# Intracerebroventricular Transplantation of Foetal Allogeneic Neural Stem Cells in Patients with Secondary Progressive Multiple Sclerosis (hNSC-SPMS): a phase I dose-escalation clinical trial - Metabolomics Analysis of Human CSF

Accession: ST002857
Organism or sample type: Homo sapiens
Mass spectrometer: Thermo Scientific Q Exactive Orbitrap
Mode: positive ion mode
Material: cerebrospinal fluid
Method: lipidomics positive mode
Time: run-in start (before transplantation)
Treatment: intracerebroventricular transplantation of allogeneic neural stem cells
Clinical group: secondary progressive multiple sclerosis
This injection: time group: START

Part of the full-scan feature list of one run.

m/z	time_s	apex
371.316	32	3.9e4
521.136	32	3.9e4
171.138	32	3.8e4
228.232	32	3.4e4
272.017	32	3.2e4
699.007	32	3.0e4
230.175	32	2.8e4
353.070	33	1.5e5
206.027	33	1.4e5
183.012	33	5.3e4
128.107	33	5.2e4
147.113	33	5.2e4
345.988	33	4.7e4
425.287	33	4.4e4
154.120	33	2.8e4
241.141	34	1.0e5
222.005	34	9.6e4
185.128	34	3.8e4
223.169	34	3.1e4
237.185	34	2.7e4
330.009	36	2.1e5
457.198	36	4.4e4
171.113	36	3.4e4
145.134	36	3.3e4
426.987	37	2.0e5
355.028	37	1.5e5
248.005	37	1.3e5
340.054	37	1.2e5
363.955	37	8.8e4
361.036	37	7.9e4
241.036	37	7.7e4
535.002	37	6.4e4
225.148	37	6.3e4
370.995	37	6.0e4
360.958	37	4.5e4
198.989	37	3.9e4
429.047	38	3.2e5
288.992	38	1.5e5
505.198	38	5.2e4
391.091	38	3.8e4
169.134	38	3.0e4
357.025	38	2.8e4
225.071	38	2.7e4
345.047	39	1.5e5
279.030	39	1.1e5
286.037	39	7.1e4
326.065	39	6.9e4
367.041	39	6.3e4
345.059	39	6.1e4
367.029	39	6.1e4
276.193	39	6.0e4
415.151	39	5.6e4
301.012	39	5.3e4
327.008	39	5.2e4
348.990	39	5.0e4
287.035	39	4.9e4
361.024	39	4.7e4
487.280	39	2.7e4
350.209	39	2.5e4
309.206	41	3.1e5
339.042	41	8.7e4
331.188	41	7.7e4
281.952	41	6.5e4
407.101	41	5.4e4
367.245	41	3.9e4
153.102	41	3.8e4
347.044	41	3.5e4
449.032	41	3.2e4
369.262	41	3.1e4
209.153	43	4.9e4
513.006	43	4.1e4
294.243	43	2.9e4
285.117	45	2.8e5
334.116	45	1.7e5
137.719	45	1.3e5
252.035	45	1.1e5
230.998	45	6.5e4
254.014	45	5.8e4
268.089	45	5.7e4
290.058	45	4.8e4
209.128	45	4.1e4
523.050	45	3.9e4
313.274	45	3.4e4
220.971	45	2.7e4
364.952	45	2.5e4
241.049	45	2.4e4
289.059	46	3.2e5
284.121	46	3.0e5
317.089	46	3.0e5
271.048	46	3.0e5
329.126	46	2.9e5
282.050	46	2.8e5
266.069	46	2.6e5
331.106	46	2.4e5
333.119	46	2.2e5
338.108	46	2.0e5
228.021	46	2.0e5
397.083	46	1.9e5
265.089	46	1.5e5
229.019	46	1.5e5
249.058	46	1.5e5
286.099	46	1.4e5
251.037	46	1.3e5
266.087	46	1.2e5
359.119	46	1.2e5
209.011	46	1.2e5
287.097	46	1.1e5
230.001	46	1.1e5
375.030	46	9.3e4
173.128	46	7.8e4
230.981	46	7.7e4
210.991	46	7.6e4
270.068	46	7.2e4
253.016	46	7.2e4
288.078	46	7.1e4
419.065	46	6.7e4
289.076	46	6.6e4
208.032	46	6.1e4
192.980	46	6.0e4
253.996	46	4.9e4
308.117	46	4.7e4
360.151	46	4.7e4
284.030	46	4.5e4
271.065	46	4.3e4
612.164	46	4.1e4
155.118	46	3.5e4
569.192	46	3.0e4
192.113	46	2.8e4
190.144	46	2.2e4
439.199	47	2.3e5
446.253	47	2.1e5
397.201	47	1.4e5
135.080	47	1.3e5
846.440	47	1.2e5
519.197	47	1.1e5
295.117	47	1.1e5
529.291	47	1.0e5
516.332	47	7.5e4
180.978	47	6.8e4
504.296	47	5.9e4
486.996	47	5.0e4
553.021	47	3.5e4
333.085	47	3.3e4
593.157	47	2.8e4
154.122	47	2.8e4
289.981	47	2.6e4
183.113	47	2.5e4
446.980	47	2.3e4
488.300	48	9.2e4
490.280	48	6.7e4
288.253	48	5.3e4
223.144	48	2.8e4
206.989	48	2.5e4
195.138	48	2.2e4
206.077	50	1.1e5
222.055	50	8.0e4
455.253	50	5.4e4
255.193	50	5.3e4
349.001	51	7.9e4
471.018	51	5.7e4
157.097	51	3.2e4
174.113	51	2.1e4
142.035	52	1.7e5
167.048	52	1.4e5
227.106	52	1.1e5
404.993	52	6.8e4
431.004	52	6.2e4
362.957	52	5.9e4
183.098	52	4.2e4
160.045	52	3.7e4
280.954	52	3.7e4
348.039	52	3.1e4
144.032	52	2.9e4
427.068	52	2.0e4
369.262	52	1.8e4
183.061	54	1.1e5
179.076	54	4.5e4
202.056	54	4.2e4
243.119	54	4.2e4
249.185	54	3.1e4
172.097	54	2.5e4
353.069	55	7.5e4
431.315	55	3.4e4
505.199	55	3.4e4
397.141	55	3.1e4
390.017	55	3.0e4
200.201	56	4.8e4
420.970	56	1.8e4
320.256	57	3.2e4
379.131	57	3.1e4
743.239	57	2.5e4
301.141	59	1.4e5
486.095	59	8.3e4
318.240	59	7.1e4
221.087	59	3.9e4
582.207	59	3.1e4
354.311	59	2.7e4
457.199	59	2.5e4
562.129	59	2.2e4
389.015	60	8.6e4
